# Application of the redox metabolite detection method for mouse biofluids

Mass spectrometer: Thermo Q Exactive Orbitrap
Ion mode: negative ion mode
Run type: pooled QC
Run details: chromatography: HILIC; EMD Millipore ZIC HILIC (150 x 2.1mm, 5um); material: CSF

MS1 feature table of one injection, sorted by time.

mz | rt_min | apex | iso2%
260.993 | 10.13 | 1.3e5 | -
217.016 | 10.13 | 1.2e5 | -
570.998 | 10.13 | 1.1e5 | -
263.017 | 10.13 | 9.0e4 | -
471.026 | 10.13 | 8.2e4 | -
428.950 | 10.13 | 7.8e4 | -
211.035 | 10.13 | 7.4e4 | -
229.987 | 10.13 | 7.4e4 | -
392.052 | 10.13 | 6.9e4 | -
144.111 | 10.13 | 6.8e4 | -
278.998 | 10.13 | 6.5e4 | -
416.947 | 10.13 | 6.0e4 | -
134.047 | 10.13 | 4.8e4 | -
168.999 | 10.13 | 4.7e4 | -
216.020 | 10.13 | 3.7e4 | -
151.001 | 10.13 | 3.5e4 | -
599.020 | 10.13 | 3.5e4 | -
157.014 | 10.13 | 3.3e4 | -
505.031 | 10.15 | 5.9e4 | -
442.053 | 10.15 | 5.4e4 | -
343.029 | 10.17 | 3.7e5 | -
428.057 | 10.17 | 2.0e5 | -
361.039 | 10.17 | 1.9e5 | -
304.989 | 10.17 | 1.2e5 | -
619.040 | 10.17 | 1.0e5 | -
208.046 | 10.17 | 7.4e4 | -
317.049 | 10.17 | 5.5e4 | -
293.997 | 10.17 | 5.1e4 | -
86.033 | 10.17 | 5.0e4 | -
210.029 | 10.17 | 4.0e4 | -
461.024 | 10.17 | 3.8e4 | -
149.097 | 10.17 | 3.8e4 | -
301.018 | 10.19 | 8.6e4 | -
410.047 | 10.20 | 6.1e5 | 6
423.040 | 10.20 | 5.1e5 | -
426.057 | 10.20 | 3.5e5 | -
210.034 | 10.20 | 3.3e5 | -
441.050 | 10.20 | 2.6e5 | -
88.012 | 10.20 | 1.5e5 | -
191.013 | 10.20 | 1.1e5 | -
393.037 | 10.20 | 8.3e4 | -
147.025 | 10.20 | 7.4e4 | -
369.012 | 10.20 | 6.9e4 | -
145.051 | 10.20 | 6.2e4 | -
426.006 | 10.20 | 5.9e4 | -
92.022 | 10.20 | 5.8e4 | -
503.982 | 10.20 | 5.6e4 | -
366.978 | 10.20 | 5.2e4 | -
655.061 | 10.20 | 5.1e4 | -
231.000 | 10.20 | 4.4e4 | -
170.028 | 10.20 | 4.0e4 | -
379.050 | 10.20 | 3.8e4 | -
425.038 | 10.22 | 2.3e5 | -
605.004 | 10.22 | 5.2e4 | -
169.992 | 10.24 | 6.3e5 | -
393.049 | 10.24 | 5.6e5 | -
75.009 | 10.24 | 5.4e5 | -
586.993 | 10.24 | 3.9e5 | 7
374.042 | 10.24 | 3.1e5 | -
570.998 | 10.24 | 2.8e5 | -
76.970 | 10.24 | 2.7e5 | -
155.001 | 10.24 | 2.7e5 | -
260.993 | 10.24 | 2.5e5 | -
276.987 | 10.24 | 2.5e5 | -
381.049 | 10.24 | 2.0e5 | -
130.999 | 10.24 | 2.0e5 | -
321.985 | 10.24 | 1.8e5 | -
335.043 | 10.24 | 1.8e5 | -
350.976 | 10.24 | 1.7e5 | -
93.035 | 10.24 | 1.6e5 | -
191.011 | 10.24 | 1.4e5 | -
175.017 | 10.24 | 1.4e5 | -
353.054 | 10.24 | 1.3e5 | -
392.052 | 10.24 | 1.2e5 | -
147.024 | 10.24 | 1.1e5 | -
297.883 | 10.24 | 1.1e5 | -
277.996 | 10.24 | 9.8e4 | -
147.036 | 10.24 | 9.5e4 | -
416.947 | 10.24 | 8.1e4 | -
364.991 | 10.24 | 7.9e4 | -
275.013 | 10.24 | 7.9e4 | -
347.043 | 10.24 | 7.7e4 | -
343.016 | 10.24 | 7.6e4 | -
278.998 | 10.24 | 7.4e4 | -
531.943 | 10.24 | 7.1e4 | -
429.059 | 10.24 | 7.0e4 | -
146.018 | 10.24 | 6.9e4 | -
204.999 | 10.24 | 6.4e4 | -
398.956 | 10.24 | 6.2e4 | -
199.991 | 10.24 | 6.1e4 | -
362.042 | 10.24 | 6.0e4 | -
365.054 | 10.24 | 6.0e4 | -
602.988 | 10.24 | 5.5e4 | -
362.993 | 10.24 | 5.3e4 | -
74.025 | 10.24 | 4.7e4 | -
365.975 | 10.24 | 4.7e4 | -
100.988 | 10.24 | 4.6e4 | -
184.961 | 10.24 | 4.5e4 | -
390.048 | 10.24 | 4.4e4 | -
319.048 | 10.24 | 4.3e4 | -
630.959 | 10.24 | 4.3e4 | -
261.980 | 10.24 | 4.3e4 | -
608.975 | 10.24 | 4.3e4 | -
241.144 | 10.24 | 4.1e4 | -
109.041 | 10.24 | 4.0e4 | -
381.970 | 10.24 | 3.9e4 | -
334.047 | 10.24 | 3.9e4 | -
185.082 | 10.24 | 3.7e4 | -
126.020 | 10.24 | 3.7e4 | -
379.033 | 10.24 | 3.6e4 | -
389.034 | 10.24 | 3.4e4 | -
361.027 | 10.24 | 3.4e4 | -
152.981 | 10.27 | 3.8e5 | -
407.028 | 10.27 | 3.7e5 | -
424.043 | 10.27 | 1.2e5 | -
421.024 | 10.27 | 6.5e4 | -
399.042 | 10.27 | 6.1e4 | -
344.032 | 10.27 | 5.2e4 | -
168.012 | 10.27 | 3.8e4 | -
335.073 | 10.29 | 4.8e4 | -
116.983 | 10.31 | 9.7e4 | -
306.969 | 10.31 | 8.7e4 | -
228.996 | 10.31 | 8.7e4 | -
263.088 | 10.31 | 5.3e4 | -
381.005 | 10.31 | 4.5e4 | -
375.038 | 10.35 | 4.4e5 | -
426.937 | 10.35 | 2.2e5 | -
393.049 | 10.35 | 1.7e5 | -
374.042 | 10.35 | 9.8e4 | -
364.991 | 10.35 | 7.0e4 | -
184.977 | 10.35 | 4.8e4 | -
362.993 | 10.35 | 3.8e4 | -
260.993 | 10.37 | 2.1e5 | -
586.993 | 10.37 | 2.0e5 | -
570.998 | 10.37 | 1.4e5 | -
276.987 | 10.37 | 1.0e5 | -
350.976 | 10.37 | 8.0e4 | -
321.985 | 10.37 | 7.5e4 | -
416.947 | 10.37 | 7.3e4 | -
229.986 | 10.37 | 4.6e4 | -
377.017 | 10.38 | 1.2e5 | -
390.982 | 10.38 | 1.1e5 | -
192.973 | 10.38 | 8.2e4 | -
288.917 | 10.38 | 6.7e4 | -
252.994 | 10.38 | 6.4e4 | -
372.971 | 10.38 | 5.6e4 | -
146.025 | 10.38 | 5.2e4 | -
103.999 | 10.38 | 4.1e4 | -
168.999 | 10.38 | 3.7e4 | -
247.031 | 10.40 | 1.1e5 | -
100.040 | 10.42 | 7.1e4 | -
275.125 | 10.42 | 6.0e4 | -
169.087 | 10.42 | 3.5e4 | -
103.004 | 10.46 | 1.8e5 | -
175.032 | 10.49 | 7.3e4 | -
294.083 | 10.49 | 4.0e4 | -
161.046 | 10.49 | 3.6e4 | -
197.977 | 10.49 | 3.6e4 | -
198.986 | 10.53 | 1.2e5 | -
127.004 | 10.53 | 1.1e5 | -
156.943 | 10.53 | 1.1e5 | -
366.068 | 10.53 | 3.4e4 | -
592.980 | 10.55 | 6.0e4 | -
359.043 | 10.57 | 5.5e5 | -
277.995 | 10.57 | 4.7e5 | -
361.022 | 10.57 | 4.1e5 | -
375.038 | 10.57 | 3.9e5 | -
138.020 | 10.57 | 3.3e5 | -
98.743 | 10.57 | 3.2e5 | -
416.947 | 10.57 | 2.9e5 | -
351.057 | 10.57 | 2.9e5 | -
364.991 | 10.57 | 2.9e5 | -
275.979 | 10.57 | 2.6e5 | -
122.991 | 10.57 | 2.5e5 | -
398.957 | 10.57 | 2.5e5 | -
303.974 | 10.57 | 2.4e5 | -
100.986 | 10.57 | 2.2e5 | -
278.999 | 10.57 | 2.1e5 | -
391.034 | 10.57 | 2.1e5 | -
106.996 | 10.57 | 1.7e5 | -
261.980 | 10.57 | 1.7e5 | -
201.021 | 10.57 | 1.6e5 | -
115.040 | 10.57 | 1.6e5 | -
373.039 | 10.57 | 1.4e5 | -
365.975 | 10.57 | 1.3e5 | -
332.062 | 10.57 | 1.3e5 | -
409.044 | 10.57 | 1.2e5 | -
360.025 | 10.57 | 1.1e5 | -
374.042 | 10.57 | 1.1e5 | -
410.960 | 10.57 | 1.0e5 | -
381.970 | 10.57 | 9.0e4 | -
358.047 | 10.57 | 8.4e4 | -
531.943 | 10.57 | 8.2e4 | -
381.982 | 10.57 | 8.2e4 | -
319.048 | 10.57 | 8.0e4 | -
137.967 | 10.57 | 7.9e4 | -
349.041 | 10.57 | 7.8e4 | -
206.031 | 10.57 | 7.4e4 | -
140.012 | 10.57 | 7.3e4 | -
586.993 | 10.57 | 7.1e4 | -
